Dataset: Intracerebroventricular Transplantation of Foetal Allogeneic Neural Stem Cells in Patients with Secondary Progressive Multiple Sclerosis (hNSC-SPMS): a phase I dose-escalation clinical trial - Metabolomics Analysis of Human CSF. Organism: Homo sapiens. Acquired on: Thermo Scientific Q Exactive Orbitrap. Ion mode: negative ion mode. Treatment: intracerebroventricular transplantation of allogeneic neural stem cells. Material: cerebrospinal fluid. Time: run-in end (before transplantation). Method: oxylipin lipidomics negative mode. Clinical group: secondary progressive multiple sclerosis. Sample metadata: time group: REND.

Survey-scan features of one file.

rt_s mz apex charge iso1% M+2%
187 365.0345 2.7e4 - - -
187 359.0220 2.7e4 - - -
187 301.0403 2.3e4 - - -
187 371.9752 2.2e4 - - -
187 118.9256 6.1e4 - - -
187 130.9825 4.1e4 - - -
187 511.2912 2.9e4 - - -
187 239.0922 1.0e5 1 13 -
187 195.1020 3.5e4 - - -
187 223.3754 3.1e4 - - -
187 239.4452 2.1e4 - - -
188 249.1131 5.6e4 - - -
189 256.1918 9.0e4 - - -
189 218.1184 4.1e4 - - -
189 289.1058 4.0e4 - - -
189 252.1063 2.7e4 - - -
190 221.1180 1.2e5 - - -
190 210.1495 2.2e4 - - -
192 195.1384 3.2e4 - - -
193 215.1648 6.8e4 - - -
193 159.8929 7.6e4 - - -
194 209.1541 1.7e5 1 16 -
194 253.1444 8.4e4 - - -
194 315.1812 7.6e4 1 21 -
194 321.1319 2.8e4 - - -
194 204.9399 2.6e4 - - -
194 324.2178 2.6e4 - - -
194 127.0387 2.6e4 - - -
196 271.1915 2.5e4 - - -
196 301.0233 4.9e4 - - -
196 427.0322 3.3e4 - - -
196 193.0862 1.6e5 - - -
196 300.0255 7.4e4 - - -
197 413.9747 1.2e5 - - -
197 403.9457 1.2e5 1 21 49
197 255.0544 6.4e4 - - -
197 743.1399 3.6e4 - - -
197 383.0327 3.4e4 - - -
197 447.0824 2.9e4 - - -
197 330.2366 2.6e4 - - -
197 280.9883 2.6e4 - - -
197 259.1188 2.4e4 - - -
197 300.0425 2.8e5 1 11 -
197 316.0572 1.9e5 - - -
197 434.9908 1.2e5 1 37 -
197 301.0404 1.2e5 - - -
197 686.0127 1.1e5 1 55 34
197 180.9725 1.0e5 - - -
197 370.9772 1.0e5 - - -
197 371.9751 9.4e4 - - -
197 292.0151 7.4e4 - - -
197 397.0032 6.3e4 - - -
197 372.9729 5.8e4 - - -
197 359.0215 5.0e4 - - -
197 293.0127 4.8e4 - - -
197 684.0351 4.7e4 - - -
197 399.0098 4.7e4 - - -
197 658.1582 4.7e4 - - -
197 561.9751 4.2e4 - - -
197 507.0304 4.1e4 - - -
197 359.0022 3.9e4 - - -
197 217.1121 3.6e4 - - -
197 405.0892 3.5e4 - - -
197 486.9496 3.3e4 - - -
197 559.9958 3.2e4 - - -
197 359.0842 3.0e4 - - -
197 283.1916 2.8e4 - - -
197 226.0285 2.6e4 - - -
197 369.1740 2.5e4 - - -
197 355.0286 2.5e4 - - -
197 288.0443 2.4e4 - - -
197 281.0149 2.3e4 - - -
197 104.9525 2.2e4 - - -
197 160.9726 2.1e4 - - -
197 385.0238 3.0e5 1 24 10
197 320.0326 2.8e5 1 11 -
197 287.0444 2.0e5 - - -
197 357.0149 1.7e5 1 24 -
197 375.0244 1.6e5 1 24 15
197 272.9923 1.4e5 - - -
197 208.9749 1.3e5 - - -
197 419.9601 1.2e5 - - -
197 301.0056 1.2e5 - - -
197 418.9620 1.1e5 - - -
197 454.9812 1.1e5 1 30 20
197 227.9857 1.0e5 - - -
197 154.9462 1.0e5 - - -
197 527.0205 9.4e4 - - -
197 421.0842 9.0e4 1 23 -
197 228.9832 8.3e4 - - -
197 321.0298 8.2e4 - - -
197 420.9582 7.6e4 1 37 -
197 436.9700 6.9e4 - - -
197 400.9890 6.5e4 - - -
197 245.9964 6.5e4 - - -
197 461.9594 6.2e4 - - -
197 364.9310 6.0e4 - - -
197 528.0209 5.9e4 - - -
197 453.0121 5.8e4 - - -
197 246.9940 5.2e4 - - -
197 385.0115 5.0e4 - - -
197 215.0043 4.5e4 - - -
197 431.0308 4.4e4 - - -
197 377.0039 4.4e4 - - -
197 282.9949 4.4e4 - - -
197 368.9771 3.7e4 - - -
197 487.9478 3.6e4 - - -
197 210.9547 3.6e4 - - -
197 446.9943 3.6e4 - - -
197 438.9655 3.4e4 - - -
197 409.9315 3.2e4 - - -
197 393.0531 3.1e4 - - -
197 410.9299 3.0e4 - - -
197 468.9761 2.9e4 - - -
197 367.0346 2.8e4 - - -
197 415.0139 2.8e4 - - -
197 405.0271 2.7e4 - - -
197 435.0994 2.7e4 - - -
197 463.9565 2.6e4 - - -
197 172.9569 2.6e4 - - -
197 457.9646 2.4e4 - - -
197 408.9330 2.3e4 - - -
198 240.0635 6.9e4 - - -
198 416.9618 3.9e4 - - -
198 405.0527 3.2e4 - - -
198 345.0315 2.4e4 - - -
198 671.0994 2.4e4 - - -
198 227.1649 1.1e5 - - -
198 391.0730 2.8e4 - - -
198 261.0984 2.9e4 - - -
199 177.0912 2.9e4 - - -
199 191.1070 2.9e4 - - -
200 285.2070 3.2e4 - - -
201 283.2644 2.9e4 - - -
201 288.9366 2.1e4 - - -
201 127.0388 2.1e4 - - -
201 374.2447 2.1e4 - - -
201 397.2207 2.3e4 - - -
202 329.2334 2.2e5 1 19 -
202 324.2178 2.7e4 - - -
202 271.2280 2.7e4 - - -
202 359.2075 2.1e4 - - -
203 269.2123 1.0e5 - - -
203 371.0659 8.3e4 - - -
203 156.9800 4.1e4 - - -
203 535.0361 1.7e5 - - -
203 353.0131 1.7e5 - - -
203 375.0239 1.1e5 - - -
204 222.3179 1.9e5 - - -
204 357.0136 1.4e5 - - -
204 192.9801 1.3e5 - - -
204 206.9958 3.2e5 - - -
204 600.0259 1.1e5 - - -
204 135.0468 1.0e5 - - -
204 173.0809 9.4e4 - - -
204 145.0493 8.9e4 - - -
204 223.6808 2.7e5 - - -
204 224.6745 2.6e5 - - -
204 530.0423 2.0e5 - - -
204 199.1326 1.9e5 - - -
204 158.9775 1.5e5 - - -
204 309.0313 1.4e5 - - -
204 118.9254 1.1e5 - - -
204 536.0323 8.1e4 - - -
205 284.0851 1.9e5 - - -
205 277.0334 1.8e5 - - -
205 225.7565 1.8e5 - - -
205 150.9874 1.8e5 - - -
205 203.0595 1.4e5 - - -
205 384.9497 1.4e5 - - -
205 243.0351 2.7e5 - - -
205 351.0339 1.9e5 - - -
205 185.1176 1.5e5 - - -
205 463.2337 1.9e5 - - -
205 373.9529 1.7e5 - - -
205 381.9662 1.7e5 - - -
205 583.1383 8.8e4 - - -
206 342.9820 1.2e5 - - -
206 307.0467 8.4e4 - - -
206 161.0446 4.5e4 - - -
206 338.9841 3.2e5 - - -
206 433.9640 7.1e4 - - -
206 161.8930 6.3e4 - - -
207 656.1602 1.8e5 - - -
207 729.1783 1.2e5 - - -
207 223.1188 1.2e5 - - -
207 340.9839 9.2e4 - - -
207 327.0334 6.9e4 - - -
207 658.1572 6.3e4 - - -
207 173.1174 6.2e4 - - -
207 594.1229 6.0e4 - - -
207 192.9279 6.0e4 - - -
207 201.0375 5.6e4 - - -
207 431.1229 4.1e4 - - -
207 581.1405 2.7e5 1 48 -
207 355.9867 6.2e4 - - -
207 731.1770 6.0e4 - - -
207 208.9529 5.9e4 - - -
207 328.9558 5.4e4 - - -
207 125.0707 4.7e4 - - -
